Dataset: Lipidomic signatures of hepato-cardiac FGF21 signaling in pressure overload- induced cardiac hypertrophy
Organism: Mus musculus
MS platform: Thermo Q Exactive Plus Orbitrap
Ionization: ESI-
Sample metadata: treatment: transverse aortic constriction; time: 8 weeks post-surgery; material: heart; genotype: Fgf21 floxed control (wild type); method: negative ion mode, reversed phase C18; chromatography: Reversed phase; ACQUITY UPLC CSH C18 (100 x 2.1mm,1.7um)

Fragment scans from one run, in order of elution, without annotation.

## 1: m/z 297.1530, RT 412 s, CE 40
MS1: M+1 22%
(62.9626, 2) (183.0115, 48) (184.0188, 3) (197.0269, 5) (228.9902, 3) (256.9824, 4) (276.9897, 2) (297.1529, 100)

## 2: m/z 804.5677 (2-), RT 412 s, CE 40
(168.0418, 4) (255.2331, 25) (256.2369, 21) (257.2389, 6) (269.2495, 10) (279.2327, 41) (280.2362, 46) (281.2397, 18) (327.2339, 10) (743.5485, 5) (744.5480, 100) (804.5583, 12)

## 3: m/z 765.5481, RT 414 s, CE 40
(59.0123, 8) (78.9575, 61) (140.0107, 18) (196.0374, 12) (241.2178, 23) (242.2214, 12) (255.2333, 90) (256.2367, 57) (281.2485, 32) (282.2514, 18) (285.2584, 5) (303.2327, 53) (304.2367, 47) (329.2491, 100) (330.2528, 93) (452.2785, 7) (453.2839, 9) (479.2966, 5) (705.5325, 14)

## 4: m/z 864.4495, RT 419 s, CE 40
(78.9575, 100) (99.9244, 31) (115.9197, 16) (141.9585, 8) (152.9948, 16) (179.8910, 21) (196.8946, 33) (258.2729, 8) (264.0096, 8) (269.2480, 68) (281.2494, 25) (283.2437, 15) (303.2314, 10) (327.2332, 82) (397.7013, 7) (544.2150, 9) (804.4015, 17) (804.5563, 51) (842.3528, 8) (864.4464, 42)

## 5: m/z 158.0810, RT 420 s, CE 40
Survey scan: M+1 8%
(58.0283, 22) (114.0912, 6) (115.9194, 100) (116.0704, 26) (116.9273, 4) (140.0706, 6) (158.0815, 8)

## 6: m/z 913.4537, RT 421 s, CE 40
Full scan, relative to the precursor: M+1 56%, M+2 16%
(65.9667, 8) (78.9575, 100) (100.9977, 9) (115.9189, 8) (129.8758, 10) (132.9104, 9) (194.0216, 11) (196.0375, 20) (281.2483, 17) (284.3273, 10) (288.9764, 16) (449.2080, 10) (537.2227, 11) (553.2216, 10) (581.2173, 47) (603.1999, 15) (801.1929, 10) (821.4482, 15)

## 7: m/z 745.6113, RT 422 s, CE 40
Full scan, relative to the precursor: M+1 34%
(69.8494, 79) (115.5221, 76) (151.4097, 72) (167.3439, 72) (176.3943, 76) (209.3983, 77) (218.4044, 73) (221.5917, 84) (260.2191, 88) (346.9238, 83) (383.4756, 100) (483.1369, 90)

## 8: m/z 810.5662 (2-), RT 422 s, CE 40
(152.9953, 8) (239.2380, 4) (259.2432, 5) (283.2637, 13) (303.2326, 63) (419.2573, 5) (446.3038, 5) (464.3143, 14) (723.5023, 11) (750.5463, 100)

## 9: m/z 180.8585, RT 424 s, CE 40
(68.9941, 1) (77.0688, 1) (79.9558, 3) (92.9923, 2) (94.9926, 1) (116.9950, 1) (132.9896, 3) (136.9824, 4) (140.9952, 2) (160.9847, 3) (161.0018, 3) (163.8870, 7) (164.8949, 3) (180.8584, 100)

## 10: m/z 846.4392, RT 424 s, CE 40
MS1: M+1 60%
(61.9868, 9) (78.9575, 100) (99.9245, 34) (114.9480, 12) (115.9196, 16) (141.9593, 9) (178.8838, 8) (179.8913, 38) (180.8991, 12) (196.8945, 55) (205.9307, 5) (239.2385, 21) (327.2324, 5) (375.2303, 8) (445.1752, 6) (502.2043, 25) (520.2117, 6) (614.1002, 6) (786.3902, 16) (828.4175, 10) (846.4341, 28)

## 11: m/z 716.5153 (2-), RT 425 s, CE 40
(140.0105, 7) (255.2331, 41) (256.2366, 42) (257.2393, 17) (279.2328, 75) (280.2361, 100) (281.2391, 46) (716.5162, 93)

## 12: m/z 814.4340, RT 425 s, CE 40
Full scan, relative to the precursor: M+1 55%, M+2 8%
(78.9575, 100) (99.9242, 30) (114.9473, 14) (115.9191, 20) (141.9593, 13) (152.9942, 14) (179.8913, 25) (196.8944, 43) (240.8195, 11) (255.2335, 39) (279.2340, 37) (283.2412, 12) (307.2657, 22) (327.2347, 49) (405.8731, 12) (431.4908, 12) (441.7811, 14) (524.8608, 13) (610.1509, 12) (754.3870, 45) (768.9888, 13) (814.4335, 69)
